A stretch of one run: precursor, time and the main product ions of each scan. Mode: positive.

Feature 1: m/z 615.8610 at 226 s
```text
87.042 [21]
89.059 [100]
131.072 [31]
133.085 [94]
144.075 [19]
166.088 [30]
177.112 [100]
188.105 [25]
199.128 [20]
221.140 [54]
232.130 [34]
245.938 [17]
613.386 [32]
615.865 [31]
```

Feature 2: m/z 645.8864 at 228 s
```text
89.060 [54]
124.081 [27]
133.085 [72]
144.078 [17]
177.115 [30]
634.889 [35]
635.406 [36]
637.374 [29]
637.881 [24]
643.253 [16]
643.405 [29]
643.912 [44]
644.017 [22]
645.887 [100]
```

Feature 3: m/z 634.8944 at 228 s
```text
89.059 [54]
133.087 [92]
166.090 [19]
177.112 [80]
188.104 [20]
199.126 [24]
210.115 [16]
221.134 [30]
232.128 [21]
254.146 [26]
276.156 [20]
631.367 [22]
633.336 [100]
634.899 [17]
```

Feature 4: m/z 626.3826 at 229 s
```text
89.060 [9]
133.085 [10]
177.113 [7]
199.125 [2]
221.139 [4]
243.153 [4]
245.934 [4]
289.942 [3]
331.956 [3]
394.970 [3]
541.014 [5]
622.025 [5]
623.032 [100]
624.033 [30]
```

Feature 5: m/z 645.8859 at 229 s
```text
89.061 [39]
124.081 [17]
133.086 [100]
155.096 [26]
177.112 [46]
221.139 [26]
634.893 [41]
635.396 [17]
637.370 [30]
638.380 [15]
643.403 [33]
643.899 [15]
644.013 [35]
645.883 [81]
```

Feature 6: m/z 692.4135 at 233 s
```text
87.041 [15]
89.058 [15]
117.090 [16]
133.085 [100]
146.094 [15]
177.113 [30]
193.045 [15]
221.131 [15]
222.143 [11]
243.152 [17]
265.172 [28]
309.189 [25]
689.920 [37]
690.415 [13]
```

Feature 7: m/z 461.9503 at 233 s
```text
80.056 [9]
87.046 [10]
89.059 [63]
102.067 [27]
111.074 [8]
124.081 [32]
133.085 [100]
146.095 [17]
155.101 [26]
166.090 [7]
175.094 [11]
177.111 [38]
199.124 [13]
221.141 [15]
```

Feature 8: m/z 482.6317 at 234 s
```text
80.053 [15]
89.060 [79]
102.067 [22]
124.080 [15]
131.067 [14]
133.085 [100]
144.075 [35]
155.099 [14]
166.094 [25]
177.113 [60]
188.105 [26]
199.127 [19]
221.142 [32]
265.164 [13]
```

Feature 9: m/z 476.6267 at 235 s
```text
80.053 [24]
87.043 [11]
89.059 [88]
102.068 [35]
124.080 [55]
133.085 [100]
144.076 [11]
146.095 [17]
155.100 [36]
164.104 [16]
168.106 [17]
177.112 [88]
199.128 [10]
221.137 [28]
```

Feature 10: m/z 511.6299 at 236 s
```text
89.058 [78]
133.086 [100]
144.074 [36]
155.103 [20]
166.092 [54]
177.113 [71]
188.102 [53]
210.113 [34]
215.125 [37]
221.139 [29]
232.131 [60]
243.161 [44]
285.836 [23]
298.175 [20]
```

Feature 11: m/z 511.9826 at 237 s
```text
80.054 [13]
89.060 [97]
102.068 [22]
124.082 [18]
133.086 [100]
144.075 [34]
146.093 [30]
155.098 [19]
166.090 [38]
177.113 [51]
178.117 [23]
188.105 [32]
215.132 [36]
221.138 [48]
```

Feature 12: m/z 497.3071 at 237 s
```text
80.053 [19]
89.060 [83]
102.066 [27]
103.037 [14]
124.079 [24]
133.085 [100]
146.095 [15]
166.086 [28]
168.108 [14]
177.111 [48]
188.104 [26]
199.125 [15]
221.139 [25]
243.156 [13]
```

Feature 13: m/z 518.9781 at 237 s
```text
87.043 [12]
89.058 [74]
102.070 [11]
129.911 [9]
133.085 [100]
144.076 [27]
166.089 [40]
177.111 [34]
188.103 [20]
210.115 [9]
221.139 [30]
243.154 [10]
280.161 [9]
393.204 [12]
```

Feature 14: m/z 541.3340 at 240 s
```text
87.046 [18]
89.060 [92]
102.067 [34]
103.042 [27]
124.082 [42]
133.085 [73]
144.077 [38]
155.100 [16]
166.088 [19]
168.108 [16]
177.112 [100]
188.103 [28]
199.125 [18]
221.140 [34]
```

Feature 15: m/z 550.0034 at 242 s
```text
80.051 [14]
87.042 [16]
89.058 [34]
102.070 [28]
124.082 [42]
131.069 [12]
133.084 [100]
155.098 [21]
168.106 [12]
177.113 [20]
199.123 [31]
221.140 [39]
243.152 [20]
547.627 [18]
```

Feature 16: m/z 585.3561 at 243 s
```text
80.055 [18]
89.059 [100]
103.041 [13]
124.083 [13]
133.085 [78]
177.113 [74]
178.114 [15]
188.107 [25]
199.125 [20]
221.140 [23]
232.130 [18]
254.144 [21]
579.336 [13]
583.370 [11]
```

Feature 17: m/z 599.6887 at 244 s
```text
89.060 [59]
124.077 [11]
133.085 [100]
144.078 [12]
155.100 [22]
166.089 [25]
175.100 [12]
177.113 [70]
188.100 [13]
215.131 [14]
221.138 [32]
243.154 [32]
265.159 [12]
599.682 [12]
```

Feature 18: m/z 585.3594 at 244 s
```text
89.061 [100]
102.066 [17]
103.038 [13]
124.082 [16]
131.069 [14]
133.085 [97]
144.077 [25]
155.100 [18]
166.090 [28]
177.112 [60]
221.140 [22]
243.148 [20]
265.167 [31]
300.188 [14]
```

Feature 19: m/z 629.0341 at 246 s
```text
89.059 [65]
102.068 [27]
133.085 [100]
134.086 [16]
144.077 [31]
166.088 [15]
177.114 [39]
190.121 [16]
207.783 [15]
210.114 [15]
221.135 [30]
232.134 [17]
265.163 [20]
622.040 [18]
```

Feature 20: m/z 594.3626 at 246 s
```text
80.056 [23]
87.045 [21]
89.059 [100]
102.067 [18]
124.080 [57]
133.087 [96]
144.078 [26]
155.099 [74]
177.113 [86]
179.127 [15]
199.126 [23]
221.139 [56]
222.139 [20]
243.155 [33]
```

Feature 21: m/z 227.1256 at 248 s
```text
128.986 [11]
140.999 [6]
145.931 [6]
163.938 [12]
175.055 [10]
185.093 [8]
186.957 [6]
192.907 [6]
195.028 [10]
198.105 [11]
207.045 [9]
209.153 [7]
210.915 [6]
227.125 [100]
```

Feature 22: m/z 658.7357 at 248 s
```text
89.058 [100]
133.086 [78]
166.089 [38]
177.113 [67]
199.125 [19]
210.115 [16]
221.143 [21]
232.130 [20]
243.150 [33]
254.143 [19]
265.168 [30]
295.695 [21]
652.714 [23]
653.378 [17]
```

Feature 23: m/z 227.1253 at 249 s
```text
127.982 [5]
161.956 [3]
185.095 [19]
187.000 [5]
187.912 [5]
204.970 [3]
207.127 [3]
208.068 [3]
209.182 [5]
222.903 [3]
227.125 [100]
```

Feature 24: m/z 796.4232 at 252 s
```text
123.079 [8]
233.155 [4]
238.085 [56]
240.086 [5]
256.096 [14]
544.262 [7]
602.261 [5]
602.305 [14]
603.317 [6]
620.322 [100]
621.323 [45]
622.321 [11]
638.329 [38]
639.329 [11]
```

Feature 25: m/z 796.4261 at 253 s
```text
123.077 [7]
238.084 [54]
256.095 [10]
289.178 [6]
347.222 [7]
544.267 [9]
602.307 [17]
603.308 [9]
620.318 [100]
621.325 [39]
622.318 [8]
638.332 [31]
639.327 [14]
796.429 [8]
```

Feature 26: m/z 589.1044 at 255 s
```text
89.060 [74]
102.066 [18]
117.090 [13]
124.080 [28]
133.086 [100]
146.094 [20]
155.100 [34]
166.091 [12]
168.107 [19]
177.112 [82]
188.104 [14]
199.126 [15]
221.139 [34]
243.154 [17]
```

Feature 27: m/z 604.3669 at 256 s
```text
89.060 [95]
102.068 [19]
124.081 [23]
133.085 [100]
144.077 [22]
146.095 [39]
155.099 [23]
166.093 [16]
177.113 [67]
188.104 [15]
199.124 [23]
221.139 [21]
243.153 [30]
265.164 [13]
```

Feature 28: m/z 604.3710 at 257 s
```text
89.060 [47]
102.066 [16]
113.062 [11]
117.091 [17]
124.082 [42]
133.086 [100]
166.091 [30]
177.112 [54]
212.133 [11]
221.142 [18]
235.803 [13]
241.136 [10]
243.152 [17]
265.167 [11]
```

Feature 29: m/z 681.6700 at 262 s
```text
87.043 [22]
89.059 [94]
124.081 [24]
133.085 [100]
144.079 [16]
146.094 [27]
166.089 [18]
168.107 [14]
177.112 [48]
188.104 [13]
199.128 [30]
212.137 [13]
221.137 [34]
265.164 [14]
```

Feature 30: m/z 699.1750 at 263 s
```text
80.054 [17]
87.043 [34]
89.059 [87]
102.068 [26]
124.080 [23]
133.085 [100]
146.094 [31]
155.100 [17]
177.112 [100]
199.124 [27]
221.138 [46]
243.154 [32]
265.166 [16]
309.187 [15]
```

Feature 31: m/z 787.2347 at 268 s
```text
80.055 [19]
87.045 [19]
89.058 [95]
102.068 [23]
124.080 [16]
133.087 [100]
134.089 [17]
146.094 [17]
155.102 [16]
168.106 [19]
177.111 [50]
199.127 [21]
221.140 [59]
243.149 [15]
```

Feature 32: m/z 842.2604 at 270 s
```text
87.043 [16]
89.060 [83]
117.091 [17]
124.081 [17]
131.072 [15]
133.085 [100]
177.113 [91]
199.127 [18]
212.134 [16]
221.140 [33]
243.152 [21]
265.165 [20]
839.518 [16]
839.998 [16]
```

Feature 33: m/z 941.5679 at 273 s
```text
87.045 [31]
89.059 [47]
102.068 [14]
117.089 [17]
133.085 [100]
146.091 [14]
177.111 [62]
190.122 [14]
221.140 [35]
222.142 [12]
265.160 [16]
938.071 [17]
939.301 [12]
939.578 [20]
```

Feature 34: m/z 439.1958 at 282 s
```text
95.054 [12]
117.093 [7]
177.126 [14]
209.058 [9]
233.156 [9]
256.913 [9]
259.136 [9]
311.164 [8]
319.151 [15]
353.156 [8]
374.157 [7]
374.984 [10]
376.689 [9]
439.198 [100]
```

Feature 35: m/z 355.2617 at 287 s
```text
95.090 [10]
127.075 [17]
143.108 [10]
145.101 [16]
147.043 [9]
161.133 [17]
187.144 [10]
211.149 [11]
239.164 [11]
245.154 [13]
320.000 [11]
337.227 [19]
339.229 [9]
355.266 [100]
```

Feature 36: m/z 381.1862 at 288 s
```text
84.011 [7]
86.095 [9]
179.152 [8]
185.019 [8]
207.089 [8]
211.144 [9]
259.124 [8]
294.952 [8]
314.876 [8]
317.994 [8]
321.168 [11]
332.036 [8]
369.753 [8]
381.191 [100]
```

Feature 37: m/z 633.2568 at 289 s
```text
89.057 [19]
102.068 [10]
124.082 [25]
133.085 [34]
146.093 [20]
155.100 [19]
177.112 [19]
205.096 [10]
255.122 [10]
299.135 [31]
301.155 [9]
427.145 [14]
631.699 [11]
633.254 [100]
```

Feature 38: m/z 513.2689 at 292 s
```text
89.057 [10]
97.868 [10]
119.088 [8]
179.013 [7]
203.180 [8]
220.121 [10]
233.022 [10]
301.167 [12]
343.172 [8]
390.175 [9]
418.027 [9]
475.284 [7]
510.607 [9]
513.268 [100]
```

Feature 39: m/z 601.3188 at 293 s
```text
89.059 [7]
117.052 [4]
125.094 [4]
133.088 [6]
143.069 [4]
169.079 [4]
211.019 [4]
257.130 [4]
265.167 [4]
283.170 [4]
299.153 [3]
529.674 [4]
599.253 [6]
601.320 [100]
```

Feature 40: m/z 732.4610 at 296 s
```text
102.069 [9]
113.057 [13]
123.081 [18]
133.090 [15]
158.119 [11]
174.117 [9]
194.129 [9]
215.130 [12]
233.150 [10]
394.895 [11]
556.328 [15]
574.357 [100]
575.366 [49]
732.456 [51]
```

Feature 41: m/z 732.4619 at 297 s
```text
80.056 [13]
87.042 [23]
116.105 [13]
137.099 [13]
158.122 [17]
159.118 [14]
175.098 [16]
177.112 [14]
240.152 [11]
393.197 [11]
396.013 [13]
574.359 [100]
575.359 [32]
722.445 [11]
```

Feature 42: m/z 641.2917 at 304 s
```text
252.971 [9]
299.055 [9]
343.129 [100]
344.137 [18]
361.143 [9]
363.163 [8]
391.114 [8]
423.074 [10]
461.211 [8]
490.256 [7]
541.675 [8]
596.016 [8]
620.285 [7]
639.017 [11]
```

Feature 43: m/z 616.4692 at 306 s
```text
212.914 [79]
227.926 [58]
229.922 [77]
245.939 [93]
246.921 [62]
247.934 [77]
267.943 [64]
269.941 [95]
329.962 [58]
331.951 [69]
393.968 [74]
413.975 [100]
475.990 [90]
540.014 [87]
```

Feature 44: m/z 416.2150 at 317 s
```text
85.066 [3]
91.055 [5]
95.049 [2]
107.083 [3]
119.085 [100]
120.089 [22]
133.103 [2]
135.080 [20]
136.084 [5]
143.086 [2]
281.134 [3]
391.150 [5]
393.085 [2]
414.259 [3]
```

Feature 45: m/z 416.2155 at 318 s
```text
81.033 [3]
119.085 [100]
120.088 [11]
129.053 [3]
133.065 [4]
135.079 [12]
136.083 [2]
147.062 [4]
176.148 [3]
277.003 [2]
281.135 [3]
372.164 [2]
389.185 [3]
409.152 [2]
```

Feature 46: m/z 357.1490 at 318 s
```text
98.989 [6]
102.063 [4]
143.052 [5]
151.058 [5]
175.041 [5]
177.129 [4]
191.146 [5]
211.165 [6]
314.275 [4]
332.201 [5]
333.317 [5]
341.253 [4]
355.253 [11]
357.146 [100]
```

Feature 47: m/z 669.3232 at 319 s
```text
222.981 [8]
327.029 [7]
336.160 [16]
357.147 [100]
358.145 [27]
359.168 [10]
369.963 [9]
373.113 [9]
375.174 [11]
438.208 [9]
442.306 [10]
527.308 [8]
594.365 [8]
669.323 [11]
```

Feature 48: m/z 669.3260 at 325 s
```text
131.072 [12]
138.031 [8]
181.044 [9]
187.111 [10]
232.129 [8]
245.190 [8]
302.164 [9]
342.296 [9]
357.145 [100]
358.155 [21]
422.206 [8]
488.257 [8]
536.296 [9]
539.232 [8]
```

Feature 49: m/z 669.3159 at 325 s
```text
117.088 [8]
253.132 [8]
348.243 [9]
351.732 [8]
357.146 [100]
358.155 [29]
359.141 [18]
366.186 [9]
515.778 [10]
555.985 [8]
597.254 [8]
609.287 [7]
628.030 [8]
632.273 [8]
```

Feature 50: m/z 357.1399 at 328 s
```text
103.077 [53]
117.069 [54]
161.132 [100]
187.148 [59]
207.113 [51]
215.174 [81]
224.088 [49]
247.171 [61]
312.906 [66]
332.178 [54]
332.190 [64]
333.207 [58]
340.229 [66]
341.246 [59]
```

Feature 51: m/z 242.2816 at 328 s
```text
99.118 [8]
107.088 [5]
113.982 [10]
184.168 [6]
205.156 [6]
207.141 [6]
226.212 [8]
242.284 [100]
```

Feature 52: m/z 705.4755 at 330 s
```text
184.073 [55]
225.165 [17]
229.202 [10]
243.213 [10]
283.204 [11]
357.142 [16]
357.282 [100]
358.281 [17]
373.269 [15]
406.251 [10]
436.170 [11]
644.029 [14]
654.538 [12]
703.590 [12]
```

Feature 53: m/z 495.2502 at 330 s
```text
135.114 [32]
152.117 [17]
175.147 [33]
293.117 [18]
317.179 [25]
325.267 [20]
375.214 [29]
387.154 [28]
435.236 [20]
437.215 [19]
437.247 [19]
473.180 [16]
493.254 [31]
495.256 [100]
```

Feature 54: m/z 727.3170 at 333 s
```text
89.055 [8]
128.062 [9]
157.102 [8]
225.180 [8]
251.038 [8]
301.234 [8]
389.213 [8]
413.263 [16]
548.581 [8]
607.155 [8]
607.268 [15]
667.299 [35]
725.339 [45]
727.319 [100]
```

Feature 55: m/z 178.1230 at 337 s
```text
97.997 [12]
136.930 [13]
153.944 [8]
178.125 [100]
```

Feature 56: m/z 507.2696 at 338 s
```text
129.055 [10]
131.092 [10]
187.156 [9]
195.006 [19]
259.793 [10]
313.274 [15]
333.041 [11]
365.143 [9]
417.146 [12]
419.176 [34]
441.154 [17]
458.166 [16]
505.346 [19]
507.274 [100]
```

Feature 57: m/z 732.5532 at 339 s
```text
117.094 [29]
148.079 [17]
197.121 [17]
199.128 [17]
233.174 [18]
349.186 [18]
398.251 [17]
569.301 [18]
707.656 [18]
715.522 [30]
716.504 [19]
729.332 [21]
729.442 [17]
732.553 [100]
```

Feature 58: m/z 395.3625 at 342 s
```text
172.992 [9]
180.175 [11]
197.209 [10]
198.191 [8]
211.005 [9]
213.085 [6]
241.195 [8]
271.169 [12]
347.804 [8]
348.976 [7]
377.347 [34]
378.359 [8]
393.217 [26]
395.366 [100]
```

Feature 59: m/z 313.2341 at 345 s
```text
124.082 [7]
219.185 [7]
230.135 [8]
238.211 [9]
253.109 [9]
254.292 [11]
279.218 [6]
299.707 [11]
313.235 [100]
```

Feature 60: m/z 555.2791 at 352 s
```text
89.059 [17]
93.069 [12]
101.059 [9]
144.071 [12]
315.197 [10]
353.055 [10]
419.230 [9]
419.272 [9]
512.342 [11]
512.819 [12]
525.297 [9]
535.210 [9]
553.236 [9]
555.280 [100]
```

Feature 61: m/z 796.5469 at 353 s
```text
87.044 [11]
167.086 [7]
183.174 [7]
217.107 [7]
314.277 [10]
385.175 [9]
503.339 [7]
519.804 [7]
679.459 [7]
757.431 [9]
759.937 [8]
790.894 [7]
794.552 [7]
796.546 [100]
```

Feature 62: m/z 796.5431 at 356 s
```text
77.009 [4]
89.063 [7]
125.001 [4]
211.016 [4]
371.176 [6]
454.294 [5]
520.810 [4]
557.322 [4]
632.482 [4]
659.042 [4]
742.141 [4]
792.540 [4]
793.570 [4]
796.549 [100]
```

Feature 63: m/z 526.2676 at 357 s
```text
89.058 [11]
137.130 [12]
147.119 [22]
177.120 [13]
203.181 [33]
285.184 [12]
345.200 [23]
405.223 [53]
465.248 [68]
466.257 [13]
511.387 [26]
523.304 [18]
524.283 [18]
526.275 [100]
```

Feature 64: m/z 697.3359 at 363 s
```text
101.058 [19]
255.212 [26]
397.236 [13]
553.546 [45]
569.166 [13]
575.309 [14]
576.318 [14]
577.299 [30]
578.299 [13]
635.340 [19]
637.323 [36]
694.568 [14]
695.361 [82]
697.345 [100]
```

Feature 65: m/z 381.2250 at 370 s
```text
75.044 [8]
107.052 [8]
124.085 [8]
131.106 [7]
134.982 [6]
185.944 [5]
236.165 [6]
309.175 [8]
312.796 [4]
321.209 [12]
325.160 [5]
341.226 [7]
363.114 [5]
381.227 [100]
```

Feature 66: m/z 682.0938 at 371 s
```text
87.046 [26]
89.060 [44]
117.089 [29]
133.085 [84]
177.114 [44]
199.124 [34]
247.203 [28]
276.153 [32]
347.181 [33]
407.217 [38]
675.433 [45]
680.101 [27]
680.427 [36]
682.084 [100]
```

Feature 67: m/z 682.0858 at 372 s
```text
89.059 [25]
124.082 [14]
133.084 [25]
155.101 [19]
177.111 [25]
221.138 [19]
247.207 [12]
248.212 [12]
291.230 [12]
676.410 [12]
679.456 [13]
680.093 [25]
680.437 [38]
682.086 [100]
```

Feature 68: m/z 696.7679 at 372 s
```text
89.058 [20]
133.088 [34]
166.090 [17]
177.110 [28]
210.118 [16]
232.135 [17]
247.208 [32]
457.257 [18]
637.313 [24]
637.352 [20]
690.743 [16]
694.775 [32]
695.108 [17]
696.763 [100]
```

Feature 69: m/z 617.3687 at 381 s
```text
243.940 [17]
245.936 [28]
247.934 [20]
289.942 [16]
331.954 [22]
393.969 [19]
413.978 [16]
475.995 [19]
477.993 [16]
540.006 [47]
558.013 [22]
614.893 [35]
615.394 [20]
617.370 [100]
```

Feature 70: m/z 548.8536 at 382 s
```text
85.100 [70]
89.061 [79]
133.088 [50]
165.091 [50]
177.115 [47]
188.103 [43]
209.118 [34]
289.193 [33]
291.237 [43]
477.269 [49]
540.341 [48]
541.349 [45]
546.367 [33]
548.852 [100]
```

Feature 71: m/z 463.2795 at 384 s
```text
85.103 [8]
89.060 [7]
127.146 [7]
133.087 [9]
165.097 [7]
177.113 [10]
205.193 [9]
265.158 [8]
277.118 [7]
325.240 [7]
385.255 [9]
389.215 [12]
460.263 [6]
463.279 [100]
```

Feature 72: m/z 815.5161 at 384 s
```text
87.044 [3]
133.084 [4]
177.108 [2]
276.136 [2]
303.146 [2]
441.263 [2]
729.401 [3]
811.408 [3]
811.558 [4]
812.421 [2]
812.488 [2]
813.405 [2]
813.511 [3]
815.514 [100]
```

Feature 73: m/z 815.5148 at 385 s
```text
89.059 [1]
133.086 [2]
184.073 [2]
287.143 [1]
353.223 [2]
435.225 [2]
729.401 [3]
811.416 [2]
811.536 [5]
812.006 [2]
812.398 [2]
812.563 [4]
813.411 [2]
815.511 [100]
```

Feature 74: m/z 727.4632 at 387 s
```text
133.086 [3]
365.256 [2]
425.266 [3]
485.288 [5]
545.305 [4]
605.333 [3]
641.351 [4]
665.350 [6]
666.335 [2]
723.502 [2]
724.387 [3]
724.501 [2]
725.373 [27]
727.460 [100]
```

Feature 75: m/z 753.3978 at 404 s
```text
146.093 [14]
175.134 [11]
209.115 [13]
321.237 [16]
325.283 [10]
514.320 [10]
573.341 [14]
633.366 [20]
693.383 [25]
694.387 [13]
749.407 [10]
751.431 [34]
751.526 [43]
753.404 [100]
```

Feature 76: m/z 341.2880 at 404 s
```text
137.095 [100]
165.926 [65]
223.127 [53]
253.115 [50]
269.099 [50]
280.126 [53]
282.268 [47]
295.209 [85]
299.252 [74]
301.133 [62]
324.249 [56]
327.191 [88]
```

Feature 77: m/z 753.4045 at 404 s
```text
99.083 [8]
321.239 [12]
453.287 [9]
513.305 [11]
631.339 [7]
633.372 [9]
691.404 [11]
693.384 [20]
693.474 [8]
706.076 [7]
750.988 [7]
751.430 [22]
751.519 [29]
753.401 [100]
```

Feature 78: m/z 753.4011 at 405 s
```text
133.087 [6]
221.145 [8]
329.309 [4]
454.303 [7]
513.322 [7]
633.365 [9]
691.398 [5]
693.385 [14]
694.378 [6]
749.446 [5]
751.365 [5]
751.421 [15]
751.515 [19]
753.404 [100]
```

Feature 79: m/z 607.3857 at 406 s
```text
120.086 [21]
130.070 [19]
133.087 [39]
137.136 [19]
160.049 [20]
177.113 [26]
221.143 [19]
279.216 [28]
342.716 [19]
585.018 [19]
596.900 [21]
604.908 [44]
605.418 [58]
607.393 [100]
```

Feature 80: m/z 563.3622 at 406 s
```text
89.061 [16]
102.067 [8]
124.078 [7]
133.086 [14]
166.087 [11]
177.127 [8]
552.371 [7]
553.382 [8]
560.403 [7]
560.844 [6]
560.878 [6]
561.375 [9]
561.399 [12]
563.364 [100]
```

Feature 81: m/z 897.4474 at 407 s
```text
95.087 [6]
143.086 [12]
199.149 [6]
227.186 [7]
320.171 [7]
464.356 [7]
657.372 [10]
777.418 [15]
837.417 [9]
837.444 [12]
840.603 [7]
895.466 [25]
895.575 [6]
897.446 [100]
```

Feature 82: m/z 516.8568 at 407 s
```text
89.058 [100]
133.086 [58]
155.099 [38]
177.112 [91]
186.121 [24]
345.242 [36]
351.740 [26]
355.285 [28]
417.233 [27]
417.261 [32]
419.250 [32]
506.373 [31]
508.345 [38]
508.852 [35]
```

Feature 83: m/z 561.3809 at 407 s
```text
89.060 [36]
117.090 [38]
124.083 [39]
131.069 [40]
133.089 [100]
177.108 [45]
198.152 [37]
254.145 [44]
319.259 [38]
323.723 [47]
325.275 [38]
351.204 [38]
552.377 [55]
552.878 [74]
```

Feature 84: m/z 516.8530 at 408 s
```text
89.058 [86]
117.093 [33]
133.085 [44]
144.076 [43]
155.096 [32]
177.112 [82]
188.101 [38]
210.117 [74]
302.717 [28]
417.239 [44]
417.747 [33]
508.340 [67]
508.846 [81]
516.857 [100]
```

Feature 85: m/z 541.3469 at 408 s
```text
89.059 [12]
133.081 [6]
177.112 [9]
232.125 [5]
271.264 [4]
323.228 [4]
417.268 [5]
530.355 [9]
530.856 [13]
531.861 [5]
538.870 [5]
539.371 [7]
539.639 [4]
541.346 [100]
```

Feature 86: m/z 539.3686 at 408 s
```text
89.060 [100]
117.094 [55]
155.100 [28]
166.087 [31]
177.112 [45]
199.106 [33]
210.117 [33]
276.159 [69]
406.752 [30]
439.771 [57]
528.887 [30]
530.354 [88]
530.859 [52]
537.285 [28]
```

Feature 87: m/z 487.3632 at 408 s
```text
89.060 [10]
124.078 [7]
177.111 [5]
188.102 [4]
233.225 [5]
279.206 [5]
333.183 [5]
334.299 [5]
353.267 [4]
395.174 [4]
413.283 [5]
484.332 [4]
484.417 [4]
487.360 [100]
```

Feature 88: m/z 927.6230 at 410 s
```text
133.088 [3]
565.342 [4]
625.369 [3]
685.386 [3]
745.403 [3]
805.410 [3]
866.462 [3]
923.515 [5]
923.682 [5]
924.506 [3]
924.685 [3]
925.392 [2]
925.480 [26]
927.624 [100]
```

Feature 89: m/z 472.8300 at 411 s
```text
89.059 [100]
133.085 [68]
166.091 [59]
177.112 [30]
232.131 [23]
251.049 [37]
254.144 [21]
265.163 [23]
373.215 [63]
373.723 [22]
378.220 [19]
464.310 [87]
464.815 [29]
472.826 [30]
```

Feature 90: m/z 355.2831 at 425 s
```text
75.025 [3]
77.004 [5]
85.100 [5]
97.099 [2]
113.076 [2]
117.074 [5]
129.074 [2]
131.086 [3]
308.878 [3]
331.305 [17]
331.673 [3]
332.303 [6]
353.286 [5]
355.281 [100]
```

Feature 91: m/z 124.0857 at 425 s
```text
83.061 [6]
97.075 [5]
124.086 [100]
```

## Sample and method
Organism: Homo sapiens
MS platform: maXis impact HD
Extract: 90% ethanol-water
Material: stool (fecal swab)
Method: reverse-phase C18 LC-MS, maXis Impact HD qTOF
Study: American Gut Phase 1 - Metabolomics
